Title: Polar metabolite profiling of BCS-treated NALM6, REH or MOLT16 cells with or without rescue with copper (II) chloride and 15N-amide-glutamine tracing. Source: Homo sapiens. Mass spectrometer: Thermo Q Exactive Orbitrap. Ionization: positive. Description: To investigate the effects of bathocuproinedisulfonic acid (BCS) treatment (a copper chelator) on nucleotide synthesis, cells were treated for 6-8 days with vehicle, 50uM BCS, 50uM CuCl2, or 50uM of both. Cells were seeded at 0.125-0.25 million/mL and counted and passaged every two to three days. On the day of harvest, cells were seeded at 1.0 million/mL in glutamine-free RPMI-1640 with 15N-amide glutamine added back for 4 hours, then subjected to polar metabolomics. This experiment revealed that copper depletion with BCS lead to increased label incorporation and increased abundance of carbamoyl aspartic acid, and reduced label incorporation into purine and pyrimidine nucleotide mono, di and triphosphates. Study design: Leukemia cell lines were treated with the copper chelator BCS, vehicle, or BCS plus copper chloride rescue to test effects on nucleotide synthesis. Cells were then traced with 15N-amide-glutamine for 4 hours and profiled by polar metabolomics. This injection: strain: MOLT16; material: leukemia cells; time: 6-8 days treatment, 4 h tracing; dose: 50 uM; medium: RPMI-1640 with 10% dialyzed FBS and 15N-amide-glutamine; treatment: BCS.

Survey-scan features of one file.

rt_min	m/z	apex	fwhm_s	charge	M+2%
4.90	89.995	3.8e5	36	-	-
4.90	414.042	3.0e5	28	-	-
4.90	111.081	2.7e5	23	-	-
4.90	213.160	2.0e5	375	-	-
4.90	810.036	1.8e5	13	-	-
4.90	413.959	1.7e5	19	-	-
4.90	572.084	1.6e5	14	-	-
4.90	392.090	1.5e5	43	-	-
4.90	131.049	1.3e5	19	-	-
4.90	103.039	1.1e5	30	-	-
4.90	199.072	1.0e5	9	-	-
4.90	175.090	1.0e5	42	-	-
4.90	123.100	9.6e4	7	-	-
4.90	435.938	9.0e4	10	-	-
4.93	273.119	2.5e5	32	-	-
4.93	187.181	1.2e5	17	-	-
4.93	338.341	1.0e5	38	-	-
4.93	253.081	1.0e5	20	-	-
4.93	380.984	1.0e5	9	-	-
4.93	152.108	9.3e4	19	-	-
4.93	310.068	9.3e4	7	-	-
4.95	83.060	1.0e6	9	-	-
4.95	123.079	6.4e5	12	-	-
4.95	100.063	2.5e5	7	-	-
4.95	82.053	2.1e5	22	-	-
4.95	329.004	1.2e5	10	-	-
4.95	313.142	1.1e5	52	-	-
4.98	221.121	2.5e5	84	-	-
4.98	202.091	1.4e5	33	-	-
4.98	150.055	1.1e5	42	-	-
4.98	284.294	1.0e5	14	-	-
4.98	205.086	8.2e4	10	-	-
5.00	482.051	4.1e5	22	-	-
5.00	483.043	1.6e5	13	-	-
5.00	169.061	1.5e5	48	-	-
5.00	194.140	1.2e5	20	-	-
5.00	120.056	8.7e4	7	-	-
5.03	185.056	2.1e5	22	-	-
5.03	182.045	1.8e5	26	-	-
5.03	452.021	1.3e5	45	-	-
5.03	90.218	9.9e4	49	-	-
5.05	168.066	4.5e5	30	-	-
5.07	128.118	1.0e6	14	-	-
5.07	119.082	4.9e5	14	-	-
5.07	173.038	2.4e5	23	-	-
5.07	101.035	1.8e5	7	-	-
5.07	273.108	1.5e5	16	-	-
5.07	86.084	1.5e5	12	-	-
5.07	295.048	1.5e5	10	-	-
5.07	158.093	1.4e5	14	-	-
5.07	115.050	1.3e5	30	-	-
5.07	196.120	1.3e5	39	-	-
5.07	185.104	1.2e5	25	-	-
5.07	206.140	1.2e5	20	-	-
5.07	179.130	1.0e5	17	-	-
5.07	108.056	1.0e5	12	-	-
5.07	200.056	9.9e4	33	-	-
5.07	172.108	9.8e4	13	-	-
5.07	200.104	9.7e4	12	-	-
5.10	125.084	3.6e5	7	-	-
5.10	124.083	2.1e5	12	-	-
5.10	290.240	1.3e5	166	-	-
5.12	243.061	4.4e5	90	-	-
5.12	350.985	1.0e5	51	-	-
5.15	204.087	8.7e5	171	-	-
5.15	184.061	2.3e5	62	-	-
5.15	414.050	1.6e5	16	-	-
5.15	352.320	8.2e4	36	-	-
5.17	413.960	1.6e5	7	-	-
5.17	733.000	1.1e5	22	-	-
5.17	378.074	9.7e4	35	-	-
5.17	227.184	9.6e4	13	-	-
5.19	166.050	2.1e5	32	-	-
5.22	225.087	4.8e5	25	-	-
5.22	435.938	1.1e5	33	-	-
5.22	308.097	8.9e4	39	-	-
5.22	718.570	8.4e4	22	-	-
5.24	73.076	6.6e5	7	-	-
5.24	294.054	5.4e5	6	-	-
5.24	791.963	5.2e5	6	1	-
5.24	152.082	5.1e5	7	-	-
5.24	155.093	4.6e5	6	-	-
5.24	170.093	4.1e5	6	-	-
5.24	156.077	3.8e5	6	-	-
5.24	191.093	3.8e5	9	-	-
5.24	193.109	3.6e5	9	-	-
5.24	184.108	2.7e5	6	-	-
5.24	479.033	2.7e5	7	-	-
5.24	209.103	2.3e5	6	-	-
5.24	232.119	2.3e5	9	-	-
5.24	164.082	2.3e5	14	-	-
5.24	295.048	2.0e5	7	-	-
5.24	467.032	1.8e5	22	-	-
5.24	308.069	1.7e5	13	-	-
5.24	181.991	1.6e5	12	-	-
5.24	145.097	1.5e5	10	-	-
5.24	453.017	1.5e5	10	-	-
5.24	183.124	1.5e5	9	-	-
5.24	157.097	1.4e5	33	-	-
5.24	336.092	1.3e5	20	-	-
5.24	310.068	1.3e5	6	-	-
5.24	234.134	1.1e5	23	-	-
5.24	156.113	1.0e5	9	-	-
5.24	120.056	9.9e4	13	-	-
5.24	228.232	9.4e4	64	-	-
5.24	190.072	8.3e4	28	-	-
5.27	127.087	3.4e5	7	-	-
5.27	399.102	1.0e5	17	-	-
5.27	112.059	1.0e5	20	-	-
5.29	132.107	9.6e4	13	-	-
5.29	369.091	9.0e4	16	-	-
5.29	163.050	8.5e4	16	-	-
5.29	818.927	8.5e4	12	-	-
5.32	90.547	1.1e5	14	-	-
5.32	746.603	9.7e4	7	-	-
5.32	166.071	9.1e4	28	-	-
5.34	90.108	4.6e5	54	-	-
5.34	103.500	2.5e5	72	-	-
5.34	535.093	1.8e5	41	-	-
5.34	200.184	1.4e5	233	-	-
5.34	209.092	1.3e5	13	-	-
5.34	940.003	1.2e5	51	-	-
5.36	192.051	1.3e5	36	-	-
5.36	150.001	9.0e4	22	-	-
5.36	197.093	8.3e4	9	-	-
5.39	320.022	1.0e5	16	-	-
5.39	560.045	9.9e4	13	-	-
5.41	184.007	2.4e5	30	-	-
5.41	266.022	1.4e5	28	-	-
5.41	329.004	1.2e5	13	-	-
5.41	581.009	1.2e5	23	-	-
5.41	132.098	1.2e5	12	-	-
5.41	327.007	1.1e5	6	-	-
5.41	362.972	1.1e5	26	-	-
5.41	321.064	9.7e4	10	-	-
5.44	528.075	4.8e5	46	1	-
5.48	241.064	4.3e5	14	-	-
5.48	418.008	3.1e5	45	-	-
5.48	336.023	2.8e5	135	-	-
5.48	211.072	2.4e5	39	-	-
5.48	810.036	2.0e5	30	-	-
5.48	810.005	1.7e5	39	-	-
5.48	132.107	1.5e5	13	-	-
5.48	269.058	1.3e5	9	-	-
5.48	312.064	1.2e5	10	-	-
5.48	90.547	1.0e5	10	-	-
5.48	612.996	1.0e5	30	-	-
5.48	118.065	9.6e4	10	-	-
5.51	294.054	5.3e5	13	-	-
5.51	413.968	4.4e5	71	-	-
5.51	267.043	3.3e5	13	-	-
5.51	396.978	2.1e5	25	-	-
5.51	188.056	2.0e5	48	-	-
5.51	310.048	8.8e4	13	-	-
5.51	122.006	8.6e4	23	-	-
5.53	130.159	5.5e5	16	-	-
5.53	417.996	2.1e5	61	-	-
5.58	116.071	8.8e4	9	-	-
5.61	163.072	1.8e5	25	-	-
5.63	204.123	8.3e5	28	1	-
5.63	276.070	5.1e5	30	-	-
5.63	140.034	1.3e5	45	-	-
5.65	414.034	7.3e5	10	-	-
5.65	267.097	1.2e5	32	-	-
5.65	313.142	8.8e4	10	-	-
5.65	178.159	8.8e4	25	-	-
5.68	144.982	7.6e5	84	-	-
5.68	127.062	7.4e5	23	-	-
5.68	414.058	1.0e5	6	-	-
5.70	215.067	1.0e6	23	1	-
5.70	146.981	3.0e5	84	-	-
5.70	164.056	1.5e5	28	-	-
5.70	178.050	1.5e5	19	-	-
5.73	271.038	8.0e5	16	-	-
5.73	353.115	6.1e5	12	-	-
5.73	304.065	4.5e5	25	-	-
5.73	286.055	3.8e5	17	-	-
5.73	332.097	3.5e5	12	-	-
5.73	286.103	3.3e5	48	-	-
5.73	227.049	2.4e5	16	-	-
5.73	211.054	2.1e5	42	-	-
5.73	108.045	2.1e5	57	-	-
5.73	398.976	1.9e5	14	-	-
5.73	403.097	1.6e5	12	-	-
5.73	344.071	1.5e5	14	-	-
5.73	499.119	1.3e5	9	-	-
5.73	327.007	1.3e5	28	-	-
5.73	209.056	1.1e5	12	-	-
5.73	258.060	9.4e4	38	-	-
5.73	329.004	8.6e4	17	-	-
5.73	251.185	8.5e4	22	-	-
5.75	158.045	8.3e5	23	-	-
5.75	454.054	3.7e5	12	-	-
5.75	697.016	3.6e5	17	1	-
5.75	142.050	3.5e5	110	-	-
5.75	413.081	2.6e5	13	-	-
5.75	132.097	1.7e5	41	-	-
5.75	346.978	1.6e5	70	-	-
5.75	444.124	1.6e5	16	-	-
5.75	241.082	1.5e5	25	-	-
5.75	369.091	1.3e5	80	-	-
5.75	527.115	1.2e5	10	-	-
5.75	169.061	9.9e4	17	-	-
5.75	200.056	9.4e4	20	-	-
5.77	285.107	4.5e5	35	-	-
5.77	361.123	3.3e5	52	-	-
5.77	112.051	2.2e5	32	-	-
5.77	398.118	2.1e5	20	-	-
5.77	292.113	1.6e5	58	-	-
5.77	197.093	1.2e5	29	-	-
5.77	127.098	1.1e5	10	-	-
5.77	261.060	9.6e4	19	-	-
5.77	172.142	9.6e4	35	-	-
5.77	526.023	9.1e4	14	-	-
5.77	328.112	8.9e4	16	-	-
5.77	146.045	8.7e4	14	-	-
5.80	283.037	1.0e6	61	1	-
5.80	162.076	5.1e5	22	-	-
5.80	112.040	2.8e5	39	-	-
5.80	296.096	2.4e5	70	-	-
5.80	207.077	1.8e5	20	-	-
5.80	679.005	1.7e5	48	-	-
5.80	286.091	1.5e5	23	-	-
5.80	561.073	1.3e5	25	-	-
5.80	289.072	9.5e4	20	-	-
5.82	245.065	7.6e5	38	1	-
5.82	125.084	4.4e5	48	-	-
5.82	362.079	4.3e5	59	-	-
5.82	365.991	2.8e5	29	-	-
5.82	158.118	2.6e5	41	-	-
5.82	366.984	1.8e5	42	-	-
5.82	317.097	1.5e5	14	-	-
5.82	746.604	1.1e5	15	-	-
5.82	251.095	9.0e4	14	-	-
5.85	99.079	4.1e5	49	-	-
5.85	133.099	1.5e5	26	-	-
5.85	168.090	1.3e5	13	-	-
5.85	147.092	1.1e5	74	-	-
5.85	97.064	8.3e4	10	-	-
5.87	560.045	2.2e5	17	-	-
5.87	459.070	1.8e5	41	-	-
5.87	270.090	1.8e5	52	-	-
5.87	680.475	1.2e5	132	-	-
5.87	393.290	1.0e5	124	-	-
5.87	91.107	1.0e5	16	-	-
5.90	138.116	5.4e5	28	-	-
5.90	132.098	2.9e5	16	-	-
5.92	154.098	8.1e5	26	-	-
5.92	351.009	7.5e5	74	1	-
5.92	73.076	6.3e5	6	-	-
5.92	156.077	5.2e5	13	-	-
5.92	127.087	5.1e5	6	-	-
5.92	170.093	4.5e5	16	-	-
5.92	193.109	4.0e5	16	-	-
5.92	182.093	3.5e5	9	-	-
5.92	168.113	3.5e5	9	-	-
5.92	194.104	3.3e5	19	-	-
5.92	191.093	3.3e5	19	-	-
5.92	141.077	3.0e5	7	-	-
5.92	142.061	2.8e5	16	-	-
5.92	218.104	2.8e5	10	-	-
5.92	197.104	2.8e5	16	-	-
5.92	241.064	2.5e5	12	-	-
5.92	124.051	2.2e5	45	-	-
5.92	188.093	2.2e5	39	-	-
5.92	282.053	2.1e5	67	-	-
5.92	209.104	2.1e5	17	-	-
5.92	178.098	1.9e5	13	-	-
5.92	183.124	1.9e5	38	-	-
5.92	275.123	1.7e5	62	-	-
5.92	348.993	1.6e5	9	-	-
5.92	180.077	1.5e5	15	-	-
5.92	153.042	1.4e5	84	-	-
5.92	135.055	1.4e5	22	-	-
5.92	152.119	1.3e5	25	-	-
5.92	167.155	1.3e5	44	-	-
5.92	171.088	1.2e5	13	-	-
5.92	173.129	1.2e5	49	-	-
5.92	320.023	1.2e5	29	-	-
5.92	181.098	1.2e5	26	-	-
5.92	140.017	1.2e5	59	-	-
5.92	145.061	1.1e5	20	-	-
5.92	150.001	1.1e5	10	-	-
5.94	269.076	5.6e5	28	-	-
5.94	130.061	2.4e5	49	-	-
5.94	300.064	2.0e5	39	-	-
5.97	254.085	2.4e5	23	-	-
5.97	124.092	2.2e5	29	-	-
5.97	124.092	1.8e5	22	-	-
5.97	241.155	1.0e5	23	-	-
5.97	733.001	9.6e4	36	-	-
5.99	226.017	1.9e5	29	-	-
5.99	444.379	1.1e5	12	-	-
6.02	245.113	1.5e5	26	-	-
6.02	732.551	1.2e5	42	-	-
6.04	225.087	6.9e5	30	-	-
6.04	209.092	2.4e5	28	-	-
6.04	450.933	2.3e5	33	-	-
6.04	227.184	1.4e5	103	-	-
6.04	198.186	1.0e5	67	-	-
6.04	430.000	1.0e5	19	-	-
6.04	718.571	8.5e4	13	-	-
6.06	272.124	2.4e5	58	-	-
6.06	144.077	2.0e5	45	-	-
6.06	217.119	1.5e5	49	-	-
6.06	166.109	1.2e5	54	-	-
6.06	123.092	1.1e5	33	-	-
6.06	506.044	9.5e4	12	-	-
6.06	227.103	9.1e4	30	-	-
6.06	229.199	8.6e4	28	-	-
6.09	87.092	1.1e6	33	-	-
6.09	110.071	1.0e6	38	-	-
6.09	111.092	7.7e5	41	-	-
6.09	165.114	6.8e5	33	-	-
6.09	131.082	6.4e5	80	-	-
6.09	138.103	6.0e5	38	-	-
6.09	149.082	5.5e5	38	-	-
6.09	178.109	5.3e5	38	-	-
6.09	142.098	4.8e5	70	-	-
6.09	286.065	4.0e5	35	-	-
6.09	190.109	4.0e5	38	-	-
6.09	139.098	3.9e5	39	-	-
6.09	115.087	3.7e5	29	-	-
6.09	192.125	3.4e5	41	-	-
6.09	176.093	3.2e5	41	-	-
6.09	87.055	3.0e5	39	-	-
6.09	99.092	2.9e5	17	-	-
6.09	167.129	2.7e5	17	-	-
6.09	135.067	2.0e5	41	-	-
6.09	194.141	1.8e5	33	-	-
6.09	140.118	1.7e5	67	-	-
6.09	101.035	1.6e5	49	-	-
6.09	172.072	1.6e5	76	-	-
6.09	127.098	1.4e5	35	-	-
6.09	310.068	1.2e5	19	-	-
6.09	200.103	1.1e5	10	-	-
6.09	206.140	1.1e5	39	-	-
6.09	231.135	1.0e5	13	-	-
6.09	143.034	9.9e4	25	-	-
6.09	179.129	9.8e4	10	-	-
6.09	169.015	9.0e4	39	-	-
6.11	163.098	8.8e5	49	-	-
6.11	190.071	5.2e5	33	-	-
6.11	123.079	4.9e5	45	-	-
6.11	155.129	1.5e5	61	-	-
6.11	256.263	1.2e5	36	-	-
6.11	219.135	1.2e5	19	-	-
6.11	102.091	1.2e5	68	-	-
6.11	100.039	9.8e4	7	-	-
6.11	310.110	8.4e4	35	-	-
6.11	107.061	8.3e4	15	-	-
6.14	173.056	4.4e5	36	-	-
6.14	206.101	2.6e5	17	-	-
6.14	789.615	1.4e5	48	-	-
6.14	144.081	1.2e5	12	-	-
6.14	201.051	1.1e5	22	-	-
6.14	391.106	9.3e4	36	-	-
6.16	124.083	2.2e5	16	-	-
6.16	180.125	1.6e5	52	-	-
6.16	299.123	1.4e5	30	-	-
6.16	125.023	1.3e5	25	-	-
6.19	251.185	1.0e5	9	-	-
6.21	146.060	1.8e5	22	-	-
6.21	548.011	1.8e5	22	-	-
6.21	154.061	1.6e5	82	-	-
6.21	179.082	1.5e5	55	-	-
6.21	121.076	1.4e5	25	-	-
6.21	135.056	1.1e5	15	-	-
6.21	108.056	9.2e4	16	-	-
6.21	155.034	9.1e4	23	-	-
6.23	335.014	2.5e5	62	-	-
6.23	118.065	1.4e5	42	-	-
6.23	159.092	1.2e5	16	-	-
6.23	219.057	9.7e4	47	-	-
6.23	147.092	8.4e4	28	-	-
6.26	160.061	8.1e5	38	-	-
6.26	516.038	6.2e5	38	1	-
6.26	113.024	5.9e5	26	-	-
6.26	217.082	5.7e5	39	-	-
6.26	420.955	3.3e5	68	-	-
6.26	556.031	2.1e5	26	-	-
6.26	157.072	1.4e5	23	-	-
6.26	202.083	1.4e5	17	-	-
6.26	155.075	1.2e5	12	-	-
6.26	273.108	1.1e5	47	-	-
6.26	210.061	1.1e5	28	-	-
6.26	199.072	1.1e5	60	-	-
6.26	313.142	9.3e4	25	-	-
6.26	172.067	9.0e4	6	-	-
6.28	137.045	2.5e5	20	-	-
6.28	254.095	1.5e5	51	-	-
6.28	175.090	1.1e5	96	-	-
6.28	229.199	8.1e4	36	-	-
6.31	109.064	7.1e5	23	-	-
6.31	104.053	6.5e5	22	-	-
6.31	319.065	6.4e5	48	-	-
6.31	82.053	1.3e5	33	-	-
6.31	131.034	1.2e5	23	-	-
6.31	241.155	1.0e5	17	-	-
6.31	691.991	9.3e4	28	-	-
